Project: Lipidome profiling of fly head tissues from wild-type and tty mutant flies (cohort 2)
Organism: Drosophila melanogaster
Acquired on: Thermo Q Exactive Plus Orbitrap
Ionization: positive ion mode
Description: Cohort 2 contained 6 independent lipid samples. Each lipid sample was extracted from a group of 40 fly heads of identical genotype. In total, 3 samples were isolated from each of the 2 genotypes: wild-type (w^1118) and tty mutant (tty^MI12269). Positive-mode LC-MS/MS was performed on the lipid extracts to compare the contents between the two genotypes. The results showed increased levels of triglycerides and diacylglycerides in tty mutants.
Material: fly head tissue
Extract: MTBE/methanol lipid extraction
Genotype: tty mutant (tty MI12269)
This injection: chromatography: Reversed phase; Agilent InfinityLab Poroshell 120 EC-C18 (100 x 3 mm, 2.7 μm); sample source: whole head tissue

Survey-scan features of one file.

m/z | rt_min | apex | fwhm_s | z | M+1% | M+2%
561.052 | 10.17 | 1.1e5 | 10 | - | - | -
765.349 | 10.17 | 1.1e5 | 11 | 1 | 36 | -
348.232 | 10.17 | 1.5e5 | 7 | - | - | -
330.197 | 10.17 | 1.1e5 | 11 | - | - | -
832.562 | 10.18 | 6.2e5 | 10 | 2 | 72 | -
697.362 | 10.18 | 5.4e5 | 12 | 1 | 43 | -
854.575 | 10.18 | 4.7e5 | 13 | - | - | -
452.394 | 10.18 | 4.3e5 | 16 | 1 | 27 | -
654.833 | 10.18 | 3.7e5 | 8 | - | - | -
741.289 | 10.18 | 3.7e5 | 11 | 1 | 41 | -
711.397 | 10.18 | 2.3e5 | 12 | - | - | -
695.357 | 10.18 | 2.2e5 | 12 | - | - | -
657.812 | 10.18 | 2.1e5 | 8 | - | - | -
877.591 | 10.18 | 1.5e5 | 13 | - | - | -
696.377 | 10.18 | 1.4e5 | 13 | - | - | -
418.305 | 10.18 | 1.2e5 | 9 | - | - | -
431.262 | 10.18 | 1.1e5 | 72 | - | - | -
835.039 | 10.18 | 1.0e5 | 14 | 2 | 96 | -
427.320 | 10.19 | 5.4e5 | 13 | 1 | 35 | -
925.359 | 10.19 | 2.0e5 | 12 | 1 | 58 | -
677.258 | 10.19 | 1.7e5 | 11 | - | - | -
537.332 | 10.19 | 1.4e5 | 12 | - | - | -
528.404 | 10.19 | 1.2e5 | 10 | - | - | -
467.313 | 10.20 | 2.4e5 | 14 | 1 | 38 | -
335.221 | 10.20 | 1.0e5 | 20 | - | - | -
904.381 | 10.21 | 4.5e5 | 15 | 1 | 34 | -
640.313 | 10.21 | 1.6e5 | 11 | - | - | -
920.404 | 10.22 | 3.9e5 | 15 | - | - | -
459.269 | 10.23 | 4.1e5 | 11 | 1 | 25 | -
626.483 | 10.23 | 1.3e5 | 13 | - | - | -
813.026 | 10.23 | 1.1e5 | 11 | 2 | 95 | -
325.162 | 10.23 | 1.1e5 | 11 | - | - | -
903.377 | 10.24 | 7.9e5 | 13 | - | - | -
811.050 | 10.24 | 5.1e5 | 14 | 2 | 61 | -
338.276 | 10.24 | 2.9e5 | 12 | - | - | -
403.262 | 10.24 | 1.5e5 | 13 | - | - | -
795.525 | 10.25 | 1.3e5 | 12 | - | - | -
852.353 | 10.25 | 1.1e5 | 12 | - | - | -
386.326 | 10.25 | 1.0e5 | 12 | - | - | -
374.317 | 10.26 | 3.2e5 | 10 | - | - | -
810.549 | 10.27 | 5.6e5 | 15 | - | - | -
400.341 | 10.27 | 4.4e5 | 14 | 1 | 27 | -
921.407 | 10.27 | 2.5e5 | 13 | 1 | 38 | -
899.503 | 10.27 | 1.5e5 | 19 | - | - | -
791.515 | 10.27 | 1.1e5 | 14 | - | - | -
538.530 | 10.27 | 1.1e5 | 13 | - | - | -
555.348 | 10.27 | 1.0e5 | 12 | - | - | -
409.371 | 10.27 | 1.0e5 | 13 | - | - | -
628.355 | 10.29 | 3.2e5 | 11 | 1 | 26 | -
466.329 | 10.30 | 8.2e5 | 18 | 1 | 27 | -
439.318 | 10.30 | 1.5e5 | 15 | - | - | -
554.344 | 10.30 | 2.8e5 | 15 | - | - | -
791.013 | 10.30 | 1.2e5 | 8 | - | - | -
469.266 | 10.31 | 1.3e5 | 17 | - | - | -
426.305 | 10.32 | 7.9e5 | 29 | - | - | -
669.331 | 10.32 | 5.9e5 | 11 | 1 | 35 | 9
447.284 | 10.32 | 5.3e5 | 29 | 1 | 24 | -
691.312 | 10.32 | 5.1e5 | 14 | - | - | -
582.457 | 10.32 | 1.7e5 | 12 | - | - | -
788.535 | 10.33 | 6.3e5 | 14 | 2 | 87 | -
583.385 | 10.33 | 4.4e5 | 11 | 1 | 36 | -
343.284 | 10.33 | 1.2e5 | 12 | - | - | -
622.338 | 10.33 | 1.1e5 | 10 | - | - | -
774.014 | 10.33 | 1.1e5 | 17 | - | - | -
751.499 | 10.33 | 1.0e5 | 16 | - | - | -
365.266 | 10.34 | 4.0e5 | 15 | - | - | -
766.522 | 10.36 | 5.6e5 | 15 | 2 | 93 | -
413.323 | 10.36 | 2.1e5 | 13 | - | - | -
692.316 | 10.36 | 2.0e5 | 12 | - | - | -
505.472 | 10.36 | 1.9e5 | 14 | - | - | -
360.310 | 10.36 | 1.3e5 | 12 | - | - | -
305.247 | 10.36 | 7.0e5 | 13 | 1 | 21 | -
408.368 | 10.36 | 3.7e5 | 16 | - | - | -
538.881 | 10.36 | 2.1e5 | 116 | - | - | -
604.314 | 10.36 | 2.0e5 | 11 | - | - | -
773.512 | 10.36 | 1.3e5 | 12 | 1 | 36 | -
752.001 | 10.38 | 1.5e5 | 6 | - | - | -
357.383 | 10.38 | 1.4e5 | 12 | - | - | -
366.269 | 10.38 | 1.1e5 | 11 | - | - | -
562.326 | 10.39 | 4.4e5 | 8 | - | - | -
392.352 | 10.39 | 2.3e5 | 12 | - | - | -
746.987 | 10.39 | 1.0e5 | 8 | - | - | -
454.329 | 10.40 | 6.4e5 | 12 | 1 | 30 | -
527.291 | 10.40 | 3.9e5 | 15 | - | - | -
375.304 | 10.40 | 1.6e5 | 11 | - | - | -
596.263 | 10.40 | 1.2e5 | 6 | - | - | -
327.229 | 10.41 | 3.2e5 | 13 | - | - | -
1007.604 | 10.41 | 2.1e5 | 9 | 1 | 48 | -
569.428 | 10.41 | 1.4e5 | 11 | 1 | 39 | -
609.294 | 10.41 | 1.2e5 | 7 | - | - | -
744.509 | 10.42 | 5.1e5 | 14 | - | - | -
985.622 | 10.42 | 3.6e5 | 8 | 1 | 50 | 22
580.291 | 10.42 | 3.2e5 | 10 | 1 | 31 | -
588.340 | 10.42 | 1.5e5 | 16 | 1 | 41 | -
563.329 | 10.42 | 1.4e5 | 8 | - | - | -
583.444 | 10.42 | 1.4e5 | 12 | - | - | -
746.014 | 10.42 | 1.1e5 | 7 | - | - | -
464.313 | 10.43 | 5.8e5 | 12 | - | - | -
520.279 | 10.43 | 4.3e5 | 10 | 1 | 26 | -
341.305 | 10.43 | 4.2e5 | 24 | 1 | 25 | -
